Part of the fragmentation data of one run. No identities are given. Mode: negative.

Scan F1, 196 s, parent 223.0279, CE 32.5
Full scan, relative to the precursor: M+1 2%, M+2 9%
- top, over 50%: 223.0281
- low, up to 5%: 66.9607; 74.9893; 92.0973; 92.1033; 92.9999; 149.0086; 206.9961

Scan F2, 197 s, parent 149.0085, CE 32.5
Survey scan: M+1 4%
- top, over 50%: 149.0083
- mid, 5 to 20%: 74.9894; 92.1025; 105.0692

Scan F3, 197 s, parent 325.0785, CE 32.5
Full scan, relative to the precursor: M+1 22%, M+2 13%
- top, over 50%: 92.1030; 325.0801
- high, 20 to 50%: 92.0967; 177.0397
- mid, 5 to 20%: 293.0160

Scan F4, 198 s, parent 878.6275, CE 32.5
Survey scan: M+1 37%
- top, over 50%: 329.2484
- high, 20 to 50%: 83.8852; 119.9603; 128.0927; 381.3894; 692.8920

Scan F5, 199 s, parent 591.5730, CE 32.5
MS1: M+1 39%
- top, over 50%: 591.5720
- high, 20 to 50%: 92.1017
- mid, 5 to 20%: 92.0964; 96.0766; 100.0426; 137.9306; 162.9903; 271.7232; 388.3828

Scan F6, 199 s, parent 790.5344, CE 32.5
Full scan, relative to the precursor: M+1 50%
- top, over 50%: 253.2170; 255.2330
- high, 20 to 50%: 281.2486; 283.2670; 327.2333; 329.2479
- mid, 5 to 20%: 59.0124; 78.9576; 92.0979; 140.0110; 168.0418; 196.0375; 227.2022; 283.2425

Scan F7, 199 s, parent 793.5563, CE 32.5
- top, over 50%: 255.2330; 256.2363
- high, 20 to 50%: 329.2490; 330.2524
- mid, 5 to 20%: 59.0124; 78.9577; 140.0106; 168.0421; 283.2645; 284.2677; 719.5458
- low, up to 5%: 281.2485; 331.2649; 481.3143

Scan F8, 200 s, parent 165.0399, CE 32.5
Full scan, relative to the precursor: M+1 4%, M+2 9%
- top, over 50%: 149.0085
- mid, 5 to 20%: 74.9892; 165.0402
- low, up to 5%: 91.0207; 92.0999; 93.0001; 121.0282

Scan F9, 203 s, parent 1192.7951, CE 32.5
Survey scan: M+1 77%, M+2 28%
- top, over 50%: 92.0992
- high, 20 to 50%: 89.0231; 101.0232; 137.8633; 179.0556; 350.8647; 394.4221; 992.4081

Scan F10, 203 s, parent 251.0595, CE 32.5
- top, over 50%: 251.0595
- high, 20 to 50%: 92.1000
- mid, 5 to 20%: 75.1107; 141.2205; 242.7896

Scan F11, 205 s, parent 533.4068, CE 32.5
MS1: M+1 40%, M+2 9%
- top, over 50%: 59.0124; 473.3844
- mid, 5 to 20%: 144.8864; 219.0876; 354.1985; 387.2763; 457.3539

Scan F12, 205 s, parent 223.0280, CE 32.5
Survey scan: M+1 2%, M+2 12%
- top, over 50%: 223.0280
- mid, 5 to 20%: 92.0990
- low, up to 5%: 74.9893; 149.0085; 206.9968

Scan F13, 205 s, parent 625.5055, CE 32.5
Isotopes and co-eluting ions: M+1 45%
- top, over 50%: 59.0124
- high, 20 to 50%: 92.1019
- mid, 5 to 20%: 116.8760; 295.8297; 479.1736; 530.1700; 611.8295

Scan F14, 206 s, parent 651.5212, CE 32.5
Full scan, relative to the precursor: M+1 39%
- top, over 50%: 59.0124
- mid, 5 to 20%: 92.0986; 92.1039; 333.9665

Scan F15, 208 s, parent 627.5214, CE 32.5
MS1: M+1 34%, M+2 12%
- top, over 50%: 59.0124
- high, 20 to 50%: 61.9869
- mid, 5 to 20%: 92.0983; 92.1042
- low, up to 5%: 357.8576

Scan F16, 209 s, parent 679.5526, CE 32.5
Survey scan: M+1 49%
- top, over 50%: 59.0124
- mid, 5 to 20%: 92.0996; 440.4662; 479.4197; 629.7062
- low, up to 5%: 188.9523; 258.2496

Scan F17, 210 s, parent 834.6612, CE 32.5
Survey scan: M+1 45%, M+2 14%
- top, over 50%: 255.2326
- mid, 5 to 20%: 59.0124; 61.9868; 78.9576; 92.0986; 269.2480; 281.2486; 282.2532; 283.2645; 400.9804; 431.9725; 760.6059

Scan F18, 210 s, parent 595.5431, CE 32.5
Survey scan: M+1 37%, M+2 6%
- top, over 50%: 59.0124
- high, 20 to 50%: 92.1019; 297.2913
- mid, 5 to 20%: 77.9404; 157.1991; 173.9163; 259.2790; 356.0023; 392.9276; 535.5203

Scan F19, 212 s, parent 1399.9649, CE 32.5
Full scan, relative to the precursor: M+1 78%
- top, over 50%: 152.9947; 253.2173; 281.2488
- high, 20 to 50%: 279.2323; 389.2113; 417.2426
- mid, 5 to 20%: 182.0668; 255.2291; 262.2750; 305.9002; 646.7687; 757.7111; 919.9104; 1116.3710

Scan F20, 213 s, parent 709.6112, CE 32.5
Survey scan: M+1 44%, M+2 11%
- top, over 50%: 61.9869
- low, up to 5%: 59.0125; 72.9069; 95.0592; 123.1472; 282.8295; 395.1703

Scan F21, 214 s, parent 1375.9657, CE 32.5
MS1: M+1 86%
- top, over 50%: 152.9949; 281.2490
- high, 20 to 50%: 227.2013; 255.2336; 417.2436
- mid, 5 to 20%: 104.8610; 253.2181; 391.2234; 435.2507; 645.4500; 652.9330; 1169.1477; 1211.0380

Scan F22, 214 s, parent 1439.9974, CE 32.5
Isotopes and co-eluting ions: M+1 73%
- top, over 50%: 152.9949; 267.2331; 279.2325; 281.2480
- high, 20 to 50%: 403.2245; 415.2256; 1215.0112
- mid, 5 to 20%: 104.9615; 116.9815; 136.8339; 191.0538; 253.2172; 417.2451

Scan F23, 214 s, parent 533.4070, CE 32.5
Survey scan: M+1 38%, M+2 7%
- top, over 50%: 59.0124; 92.0998; 473.3851
- mid, 5 to 20%: 160.8193; 297.3461

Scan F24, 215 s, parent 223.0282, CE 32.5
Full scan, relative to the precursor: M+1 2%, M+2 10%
- top, over 50%: 223.0282
- high, 20 to 50%: 92.1012
- low, up to 5%: 67.7953; 75.2746; 202.8129

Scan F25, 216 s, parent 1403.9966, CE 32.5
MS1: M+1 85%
- top, over 50%: 281.2487
- high, 20 to 50%: 152.9948; 255.2329; 417.2415; 673.4817
- mid, 5 to 20%: 391.2256; 435.2513; 1403.9851
- low, up to 5%: 96.9683; 729.5070; 809.4761

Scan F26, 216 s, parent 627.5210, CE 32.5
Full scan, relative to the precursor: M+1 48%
- top, over 50%: 59.0124
- mid, 5 to 20%: 66.8993; 68.0474; 74.0359; 145.0781; 163.9795; 349.1967; 400.4349; 490.7235

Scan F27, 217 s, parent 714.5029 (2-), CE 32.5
- top, over 50%: 281.2488
- high, 20 to 50%: 255.2328
- mid, 5 to 20%: 143.4090; 147.2830; 152.9953; 285.6212; 343.8312; 417.2423; 457.8956; 578.5601

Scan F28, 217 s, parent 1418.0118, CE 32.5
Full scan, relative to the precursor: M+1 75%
- top, over 50%: 152.9954; 281.2482
- high, 20 to 50%: 255.2330; 269.2492; 417.2404
- mid, 5 to 20%: 208.8708; 537.8183; 572.3277; 680.2360; 687.5008; 847.4551; 855.9867; 1108.5638; 1401.9937

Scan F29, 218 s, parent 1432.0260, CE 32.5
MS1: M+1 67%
- top, over 50%: 281.2487
- high, 20 to 50%: 152.9948; 255.2330; 417.2404
- mid, 5 to 20%: 282.2523; 283.2648; 391.2251; 435.2512; 673.4853; 701.5140; 1432.0227
- low, up to 5%: 418.2451; 419.2539; 674.4881

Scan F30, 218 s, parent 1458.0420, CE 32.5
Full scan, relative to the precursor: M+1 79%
- top, over 50%: 281.2489
- high, 20 to 50%: 152.9947; 417.2416
- mid, 5 to 20%: 282.2522; 283.2639; 435.2537; 699.4984; 701.5113
- low, up to 5%: 114.8589; 141.0604; 279.2341; 438.9467; 865.9193

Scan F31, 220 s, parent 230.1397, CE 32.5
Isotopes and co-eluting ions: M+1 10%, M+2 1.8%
- top, over 50%: 59.0123
- high, 20 to 50%: 70.0250; 103.9181; 115.8488

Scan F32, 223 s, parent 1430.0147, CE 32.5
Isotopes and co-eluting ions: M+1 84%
- top, over 50%: 281.2486
- high, 20 to 50%: 152.9952; 417.2431
- mid, 5 to 20%: 255.2326; 307.1255; 435.2510; 477.3210; 673.4872; 699.4997; 940.9491; 947.4919; 985.1233; 1185.0333
- low, up to 5%: 632.7614

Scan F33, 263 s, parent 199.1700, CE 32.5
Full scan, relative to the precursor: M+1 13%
- top, over 50%: 199.1696
- mid, 5 to 20%: 57.0331; 61.9867; 155.1068
- low, up to 5%: 71.0772; 97.0643; 111.0801

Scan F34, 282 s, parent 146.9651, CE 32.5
- top, over 50%: 61.9869

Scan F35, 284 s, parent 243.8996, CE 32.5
- top, over 50%: 61.9869
- high, 20 to 50%: 197.9059
- mid, 5 to 20%: 100.9320; 115.9195; 158.9742; 243.8991
- low, up to 5%: 54.9030; 69.0180; 105.9031; 136.0755; 168.9090

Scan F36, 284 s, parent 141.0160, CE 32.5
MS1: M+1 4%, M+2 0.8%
- top, over 50%: 59.0124

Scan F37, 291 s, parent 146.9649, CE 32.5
- top, over 50%: 61.9869

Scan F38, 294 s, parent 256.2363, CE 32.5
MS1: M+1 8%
- top, over 50%: 256.2362
- low, up to 5%: 192.0470; 234.0762; 244.7942

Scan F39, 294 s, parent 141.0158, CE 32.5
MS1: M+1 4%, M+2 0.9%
- top, over 50%: 59.0124

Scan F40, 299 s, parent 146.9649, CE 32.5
- top, over 50%: 61.9869

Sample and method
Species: Homo sapiens
Instrument: Thermo Q Exactive Orbitrap
Run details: extract: methanol; strain: A375; method: negative ion mode, C18 reversed phase; material: melanoma cells; chromatography: Reversed phase; Phenomenex Kinetex C18 (30 x 2.1mm,1.7 um)
Dataset: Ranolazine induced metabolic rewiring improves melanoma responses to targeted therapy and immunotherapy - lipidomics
